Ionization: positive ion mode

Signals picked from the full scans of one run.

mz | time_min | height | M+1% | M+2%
554.556 | 15.35 | 5.6e1 | 33 | -
484.483 | 15.35 | 2.9e1 | - | -
652.667 | 15.35 | 2.8e1 | - | -
567.558 | 15.35 | 2.7e1 | - | -
470.459 | 15.35 | 2.2e1 | - | -
540.442 | 15.35 | 1.8e1 | - | -
167.986 | 15.35 | 1.6e1 | - | -
616.586 | 15.36 | 2.8e1 | - | -
645.609 | 15.36 | 2.6e1 | - | -
706.698 | 15.36 | 1.7e1 | - | -
514.526 | 15.36 | 1.7e1 | - | -
569.590 | 15.36 | 1.7e1 | - | -
571.496 | 15.36 | 1.4e1 | - | -
563.534 | 15.36 | 3.0e1 | - | -
630.591 | 15.36 | 2.9e1 | - | -
614.556 | 15.36 | 2.7e1 | - | -
101.970 | 15.36 | 1.8e1 | - | -
625.629 | 15.36 | 1.7e1 | - | -
594.590 | 15.37 | 5.2e1 | - | -
506.463 | 15.37 | 3.0e1 | - | -
523.236 | 15.37 | 2.4e1 | - | -
561.519 | 15.37 | 2.2e1 | - | -
286.904 | 15.37 | 2.1e1 | - | -
603.569 | 15.37 | 2.1e1 | - | -
103.958 | 15.37 | 2.0e1 | - | -
500.507 | 15.37 | 1.7e1 | - | -
529.247 | 15.37 | 1.6e1 | - | -
124.961 | 15.37 | 1.6e1 | - | -
622.629 | 15.38 | 5.1e1 | - | -
554.567 | 15.38 | 4.9e1 | - | -
496.474 | 15.38 | 4.5e1 | - | -
568.578 | 15.38 | 4.1e1 | - | -
537.522 | 15.38 | 3.4e1 | - | -
617.574 | 15.38 | 2.6e1 | - | -
575.523 | 15.38 | 2.5e1 | - | -
113.520 | 15.38 | 1.3e1 | - | -
633.605 | 15.39 | 2.2e1 | - | -
182.191 | 15.39 | 2.0e1 | - | -
185.990 | 15.39 | 1.7e1 | - | -
562.535 | 15.40 | 5.8e1 | - | -
624.633 | 15.40 | 4.5e1 | - | -
662.651 | 15.40 | 3.6e1 | - | -
602.566 | 15.40 | 3.5e1 | - | -
609.600 | 15.40 | 2.9e1 | - | -
704.698 | 15.40 | 2.2e1 | - | -
519.452 | 15.40 | 1.5e1 | - | -
564.539 | 15.41 | 5.4e1 | - | -
540.541 | 15.41 | 5.1e1 | - | -
534.494 | 15.41 | 4.3e1 | - | -
593.578 | 15.41 | 3.0e1 | - | -
542.211 | 15.41 | 2.2e1 | - | -
509.490 | 15.41 | 2.1e1 | - | -
570.594 | 15.41 | 1.7e1 | - | -
101.963 | 15.41 | 1.4e1 | - | -
186.981 | 15.42 | 5.4e1 | - | -
317.284 | 15.42 | 4.8e1 | - | -
660.632 | 15.42 | 4.4e1 | - | -
532.483 | 15.42 | 3.6e1 | - | -
498.494 | 15.42 | 3.4e1 | - | -
577.553 | 15.42 | 2.9e1 | - | -
516.341 | 15.42 | 2.2e1 | - | -
580.209 | 15.42 | 2.2e1 | - | -
335.308 | 15.42 | 5.7e1 | - | -
646.636 | 15.42 | 3.7e1 | - | -
223.984 | 15.42 | 3.3e1 | - | -
621.603 | 15.42 | 2.9e1 | - | -
484.475 | 15.42 | 2.8e1 | - | -
563.520 | 15.42 | 2.7e1 | - | -
337.274 | 15.42 | 1.7e1 | - | -
530.341 | 15.42 | 1.6e1 | - | -
682.141 | 15.42 | 1.5e1 | - | -
531.434 | 15.42 | 1.5e1 | - | -
144.984 | 15.43 | 6.3e1 | - | -
548.518 | 15.43 | 5.9e1 | - | -
536.511 | 15.43 | 5.6e1 | - | -
596.601 | 15.43 | 4.9e1 | - | -
449.268 | 15.43 | 3.7e1 | - | -
539.538 | 15.43 | 3.1e1 | - | -
525.516 | 15.43 | 2.7e1 | - | -
518.464 | 15.43 | 2.7e1 | - | -
102.506 | 15.43 | 1.5e1 | - | -
311.251 | 15.43 | 1.4e1 | - | -
450.377 | 15.43 | 1.4e1 | - | -
608.610 | 15.44 | 5.1e1 | - | -
644.598 | 15.44 | 3.1e1 | - | -
453.778 | 15.44 | 2.9e1 | - | -
506.473 | 15.44 | 2.8e1 | - | -
674.641 | 15.44 | 2.7e1 | - | -
422.367 | 15.44 | 1.5e1 | - | -
545.225 | 15.44 | 1.4e1 | - | -
609.348 | 15.44 | 1.3e1 | - | -
620.598 | 15.45 | 5.3e1 | - | -
575.532 | 15.45 | 3.2e1 | - | -
647.633 | 15.45 | 2.4e1 | - | -
286.908 | 15.45 | 1.9e1 | - | -
657.608 | 15.45 | 1.8e1 | - | -
470.465 | 15.45 | 1.7e1 | - | -
799.525 | 15.46 | 6.9e1 | - | -
541.202 | 15.46 | 6.2e1 | - | -
524.517 | 15.46 | 5.7e1 | - | -
